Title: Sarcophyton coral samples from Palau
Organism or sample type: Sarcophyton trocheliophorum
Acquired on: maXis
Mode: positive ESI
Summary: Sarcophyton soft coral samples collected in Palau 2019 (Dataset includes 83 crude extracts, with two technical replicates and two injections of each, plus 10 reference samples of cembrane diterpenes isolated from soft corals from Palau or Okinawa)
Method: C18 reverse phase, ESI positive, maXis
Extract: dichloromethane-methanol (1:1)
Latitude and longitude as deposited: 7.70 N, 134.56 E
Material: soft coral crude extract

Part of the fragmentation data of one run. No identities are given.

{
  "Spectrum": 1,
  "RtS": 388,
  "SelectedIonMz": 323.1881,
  "moz": [93.0403, 95.0581, 107.0616, 119.0611, 128.0368, 135.0577, 135.0917, 137.0737, 145.0824, 159.0926, 160.0993, 167.0178, 173.1147, 180.0793, 187.1320, 189.0874, 195.0548, 199.1293, 215.1251, 215.1610, 216.0236, 323.1878],
  "int": [1, 1, 2, 3, 1, 2, 2, 1, 1, 1, 1, 1, 1, 2, 2, 1, 1, 1, 1, 1, 1, 100]
}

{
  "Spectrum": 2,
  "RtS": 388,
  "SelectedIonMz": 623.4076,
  "moz": [323.1883, 324.1916, 325.1976, 341.1994, 342.2030, 540.0038],
  "int": [100, 22, 3, 20, 4, 3]
}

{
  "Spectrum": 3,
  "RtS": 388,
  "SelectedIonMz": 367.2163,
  "moz": [81.0403, 107.0599, 109.0391, 121.0757, 129.0453, 130.9774, 133.0791, 143.0649, 145.0784, 147.0952, 157.0774, 163.0910, 173.0760, 215.1275, 307.1924, 323.1878, 324.1912, 325.1943, 341.2000, 342.2037, 343.2031, 367.2160],
  "int": [6, 4, 4, 6, 3, 3, 6, 3, 5, 4, 4, 4, 4, 7, 6, 36, 100, 16, 7, 18, 3, 61]
}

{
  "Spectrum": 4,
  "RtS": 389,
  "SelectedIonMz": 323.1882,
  "moz": [79.0245, 81.0426, 107.0585, 119.0608, 121.0773, 131.0640, 133.0771, 145.0806, 147.0956, 157.0801, 159.0937, 161.0748, 175.0868, 180.0781, 183.0964, 189.0850, 199.0085, 205.0388, 215.1269, 215.1607, 303.2070, 323.1892],
  "int": [3, 3, 3, 2, 3, 3, 2, 2, 3, 4, 4, 2, 3, 3, 2, 4, 2, 2, 2, 2, 2, 100]
}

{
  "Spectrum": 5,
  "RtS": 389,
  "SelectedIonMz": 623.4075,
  "moz": [323.1884, 324.1918, 325.1997, 341.1999, 342.2028, 477.9861, 540.0043, 558.0157],
  "int": [100, 22, 5, 20, 4, 4, 9, 3]
}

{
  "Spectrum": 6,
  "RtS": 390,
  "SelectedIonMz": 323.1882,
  "moz": [93.0424, 95.0556, 107.0595, 109.0751, 121.0764, 123.0938, 125.0733, 133.0791, 137.0350, 137.0730, 145.0788, 147.0933, 148.1031, 157.0780, 171.0960, 173.1164, 175.0916, 175.1260, 186.2045, 189.0838, 261.1041, 323.1885],
  "int": [9, 10, 10, 11, 5, 5, 5, 10, 8, 9, 6, 5, 5, 9, 8, 8, 7, 6, 8, 7, 5, 100]
}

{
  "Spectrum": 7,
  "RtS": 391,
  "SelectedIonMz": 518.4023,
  "moz": [86.0674, 104.0804, 105.0835, 132.0782, 385.2741, 518.4026],
  "int": [1, 48, 4, 17, 2, 100]
}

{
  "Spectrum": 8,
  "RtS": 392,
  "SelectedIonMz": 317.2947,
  "moz": [71.0541, 75.0141, 85.0724, 93.0273, 105.0431, 107.0585, 119.0612, 121.0760, 131.0622, 133.0780, 143.0639, 145.0775, 147.0578, 157.0803, 159.0954, 161.0765, 171.0972, 173.0754, 173.1122, 175.0932, 177.0716, 183.0977],
  "int": [75, 83, 100, 78, 48, 31, 39, 28, 47, 41, 57, 47, 30, 49, 32, 44, 37, 29, 40, 31, 30, 32]
}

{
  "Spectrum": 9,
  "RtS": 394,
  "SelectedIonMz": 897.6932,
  "moz": [75.0137, 93.0260, 97.0009, 104.0808, 132.0812, 133.0246, 155.1561, 157.0266, 225.2386, 299.2834, 307.2160, 317.2950, 318.2996, 319.3011, 395.3086, 440.3129, 471.3260, 472.3322, 487.2941, 894.5707, 895.4980, 895.5621],
  "int": [10, 23, 2, 4, 3, 3, 5, 2, 3, 5, 3, 100, 24, 3, 7, 3, 25, 5, 4, 3, 4, 4]
}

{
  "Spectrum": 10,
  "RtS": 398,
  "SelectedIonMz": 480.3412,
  "moz": [98.0679, 98.9553, 132.9497, 135.0927, 154.9879, 173.0013, 183.9781, 185.9779, 203.9745, 233.0980, 251.1135, 257.9345, 259.9305, 308.3199, 309.3230, 326.3332, 355.2439, 405.2559, 406.2967, 419.2402, 462.3314, 480.3459],
  "int": [9, 4, 4, 4, 10, 4, 9, 7, 5, 8, 5, 12, 7, 100, 27, 12, 5, 8, 6, 6, 5, 12]
}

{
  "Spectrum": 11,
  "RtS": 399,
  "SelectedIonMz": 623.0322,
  "moz": [289.9327, 323.1880, 324.1918, 325.2024, 331.9443, 351.9522, 353.9486, 393.9637, 413.9719, 415.9664, 455.9831, 457.9792, 475.9903, 477.9857, 540.0042, 541.0090, 558.0162, 623.0316],
  "int": [4, 25, 5, 5, 8, 6, 4, 15, 9, 11, 13, 4, 16, 28, 73, 8, 25, 100]
}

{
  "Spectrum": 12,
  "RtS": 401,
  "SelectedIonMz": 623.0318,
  "moz": [289.9315, 323.1880, 324.1924, 325.2025, 331.9453, 351.9517, 393.9632, 395.9612, 413.9710, 415.9669, 455.9829, 457.9786, 475.9908, 477.9851, 478.9747, 540.0049, 541.0061, 558.0151, 623.0323],
  "int": [4, 42, 10, 5, 7, 6, 16, 4, 10, 11, 12, 5, 15, 29, 4, 80, 8, 24, 100]
}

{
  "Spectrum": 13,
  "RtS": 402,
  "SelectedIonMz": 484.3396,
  "moz": [104.0805, 109.0247, 136.0498, 145.9783, 146.9859, 148.9818, 150.0670, 178.1022, 206.1322, 220.1504, 248.1842, 276.2177, 309.3211, 338.3316, 346.3000, 360.3152, 361.3184, 409.2931, 410.2979, 411.3003, 440.2797, 484.3399],
  "int": [1, 1, 5, 2, 14, 1, 3, 1, 3, 1, 1, 1, 1, 1, 1, 36, 9, 19, 14, 3, 2, 100]
}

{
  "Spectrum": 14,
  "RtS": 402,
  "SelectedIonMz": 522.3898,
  "moz": [86.0678, 104.0803, 105.0840, 124.9758, 166.0417, 175.0919, 181.0070, 184.0548, 185.0591, 186.0600, 224.0877, 240.0853, 241.0889, 385.1694, 391.1748, 440.2841, 483.3428, 519.2592, 519.3484, 520.2647, 520.3571, 522.3904],
  "int": [17, 71, 5, 39, 5, 3, 25, 95, 8, 2, 2, 28, 3, 3, 3, 2, 3, 14, 3, 9, 2, 100]
}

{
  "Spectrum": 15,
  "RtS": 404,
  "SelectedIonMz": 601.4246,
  "moz": [107.0593, 121.0767, 135.0569, 149.0741, 159.0960, 161.0752, 161.1113, 163.0912, 173.0762, 173.1121, 175.0923, 176.0961, 177.1080, 189.1092, 205.1051, 255.1975, 265.1821, 283.1937, 284.1975, 301.2053, 302.2080, 601.4252],
  "int": [11, 6, 7, 11, 5, 6, 4, 14, 4, 4, 54, 9, 12, 21, 4, 6, 5, 61, 12, 100, 23, 9]
}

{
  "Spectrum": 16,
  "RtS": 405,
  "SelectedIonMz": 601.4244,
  "moz": [107.0590, 121.0763, 135.0571, 147.0944, 149.0745, 159.0598, 159.0960, 161.0754, 161.1129, 163.0914, 173.0752, 173.1132, 175.0923, 176.0957, 177.1081, 189.1094, 255.1976, 283.1938, 284.1967, 301.2054, 302.2089, 601.4232],
  "int": [10, 8, 8, 5, 13, 5, 6, 4, 4, 13, 4, 5, 56, 8, 13, 24, 7, 59, 13, 100, 23, 6]
}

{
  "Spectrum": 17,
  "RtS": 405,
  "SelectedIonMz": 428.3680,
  "moz": [84.9995, 86.0033, 95.0587, 98.9568, 105.0429, 137.1094, 144.0791, 145.0788, 227.0426, 267.2567, 359.1802, 369.2912, 370.2967, 428.3685],
  "int": [98, 4, 3, 3, 3, 2, 17, 3, 4, 5, 3, 17, 2, 100]
}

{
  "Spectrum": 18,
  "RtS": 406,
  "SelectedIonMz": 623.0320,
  "moz": [289.9319, 323.1883, 324.1919, 325.2029, 331.9445, 344.3430, 351.9508, 393.9645, 413.9707, 415.9651, 455.9825, 457.9796, 475.9899, 477.9860, 540.0042, 541.0059, 558.0151, 623.0312],
  "int": [4, 77, 16, 8, 8, 5, 6, 17, 9, 11, 15, 4, 16, 31, 84, 9, 26, 100]
}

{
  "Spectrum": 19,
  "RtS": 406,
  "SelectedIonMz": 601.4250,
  "moz": [107.0593, 121.0769, 133.0757, 135.0941, 145.0777, 149.0749, 159.0587, 159.0966, 161.0747, 163.0911, 171.0972, 173.0759, 175.0924, 176.0946, 177.1090, 189.1086, 255.1978, 283.1938, 284.1974, 301.2054, 302.2088, 601.4224],
  "int": [12, 13, 7, 6, 10, 12, 6, 11, 9, 10, 6, 7, 58, 8, 15, 23, 8, 62, 9, 100, 25, 6]
}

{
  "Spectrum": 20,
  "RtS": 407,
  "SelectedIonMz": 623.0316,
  "moz": [289.9317, 323.1881, 324.1913, 331.9431, 351.9517, 393.9628, 395.9595, 413.9705, 415.9664, 455.9841, 457.9793, 475.9893, 477.9852, 540.0032, 541.0070, 558.0146, 623.0311],
  "int": [5, 20, 4, 7, 6, 14, 4, 10, 11, 15, 5, 17, 29, 76, 8, 26, 100]
}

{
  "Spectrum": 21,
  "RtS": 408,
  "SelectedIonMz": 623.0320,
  "moz": [289.9307, 323.1873, 331.9435, 351.9508, 393.9641, 413.9701, 415.9674, 455.9809, 457.9774, 475.9891, 477.9861, 540.0043, 541.0054, 558.0147, 623.0320],
  "int": [4, 13, 9, 6, 14, 10, 10, 14, 4, 14, 25, 77, 7, 24, 100]
}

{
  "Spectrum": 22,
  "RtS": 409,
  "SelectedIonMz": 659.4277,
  "moz": [95.0583, 325.2016, 326.2104, 338.1757, 339.1829, 341.2029, 343.1783, 343.2160, 344.3456, 345.3484, 355.1789, 355.2118, 356.1896, 357.1574, 357.1943, 358.1969, 359.1749, 641.4092, 642.4161, 656.4008, 657.4104, 659.4286],
  "int": [1, 3, 2, 2, 2, 5, 1, 2, 5, 2, 4, 1, 2, 2, 8, 2, 2, 2, 1, 3, 16, 100]
}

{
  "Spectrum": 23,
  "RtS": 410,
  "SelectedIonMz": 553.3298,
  "moz": [119.0598, 121.0407, 121.0768, 143.0631, 145.0787, 157.0795, 169.0813, 171.0969, 173.1123, 181.0813, 183.0975, 195.0992, 196.1061, 197.1151, 207.0990, 209.1120, 211.1309, 212.1361, 223.1322, 225.1483, 237.1490, 553.3308],
  "int": [37, 42, 29, 35, 45, 48, 53, 47, 39, 34, 34, 34, 56, 44, 38, 37, 100, 33, 31, 31, 30, 78]
}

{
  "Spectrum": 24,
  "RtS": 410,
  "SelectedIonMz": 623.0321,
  "moz": [289.9310, 323.1888, 331.9448, 351.9505, 373.9553, 393.9633, 413.9724, 415.9646, 455.9829, 457.9786, 475.9888, 477.9859, 540.0042, 541.0072, 558.0150, 623.0315],
  "int": [5, 6, 8, 5, 4, 15, 10, 10, 14, 5, 15, 28, 79, 8, 25, 100]
}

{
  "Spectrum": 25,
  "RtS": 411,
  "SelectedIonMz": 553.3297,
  "moz": [119.0606, 121.0400, 121.0766, 133.0778, 143.0628, 145.0785, 157.0802, 169.0809, 171.0968, 181.0824, 183.0980, 195.0988, 196.1059, 197.1139, 207.0999, 209.1136, 211.1313, 221.1159, 223.1314, 235.1322, 237.1482, 553.3297],
  "int": [36, 44, 49, 36, 47, 46, 61, 58, 60, 50, 39, 52, 51, 55, 38, 47, 100, 40, 46, 40, 41, 73]
}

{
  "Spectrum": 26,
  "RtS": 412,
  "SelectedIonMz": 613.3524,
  "moz": [119.0597, 121.0765, 131.0619, 133.0777, 143.0626, 145.0790, 149.0366, 149.0743, 157.0797, 169.0812, 171.0972, 173.1131, 181.1027, 195.0990, 209.1153, 211.1309, 223.1322, 225.1471, 237.1487, 311.2227, 323.1908, 553.3259],
  "int": [51, 72, 45, 52, 32, 52, 32, 100, 66, 51, 36, 50, 32, 55, 46, 69, 76, 36, 37, 44, 32, 80]
}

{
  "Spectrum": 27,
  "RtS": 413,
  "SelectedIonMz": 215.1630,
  "moz": [91.0264, 95.0583, 105.0433, 107.0582, 117.0458, 119.0602, 129.0458, 130.0524, 131.0621, 133.0780, 142.0547, 143.0631, 144.0703, 145.0786, 147.0943, 157.0796, 158.0865, 159.0957, 160.0998, 173.1128, 185.1145, 215.1622],
  "int": [15, 15, 46, 27, 35, 36, 44, 16, 75, 27, 20, 50, 26, 100, 21, 42, 21, 99, 20, 67, 38, 61]
}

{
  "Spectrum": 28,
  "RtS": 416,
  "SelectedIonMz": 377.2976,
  "moz": [109.0383, 123.0561, 179.1239, 180.1272, 193.1409, 359.2859, 377.2973],
  "int": [4, 8, 100, 12, 3, 3, 26]
}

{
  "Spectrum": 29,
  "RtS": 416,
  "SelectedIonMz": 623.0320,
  "moz": [331.9440, 351.9510, 353.9478, 393.9639, 413.9713, 415.9662, 455.9820, 457.9799, 475.9893, 477.9854, 540.0044, 541.0073, 558.0154, 623.0320],
  "int": [8, 6, 4, 16, 10, 11, 16, 4, 18, 28, 77, 9, 27, 100]
}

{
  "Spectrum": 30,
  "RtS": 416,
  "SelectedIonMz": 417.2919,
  "moz": [108.0214, 336.3174, 337.3192, 354.3282, 355.3312, 399.2809, 400.2846],
  "int": [16, 49, 10, 100, 25, 12, 3]
}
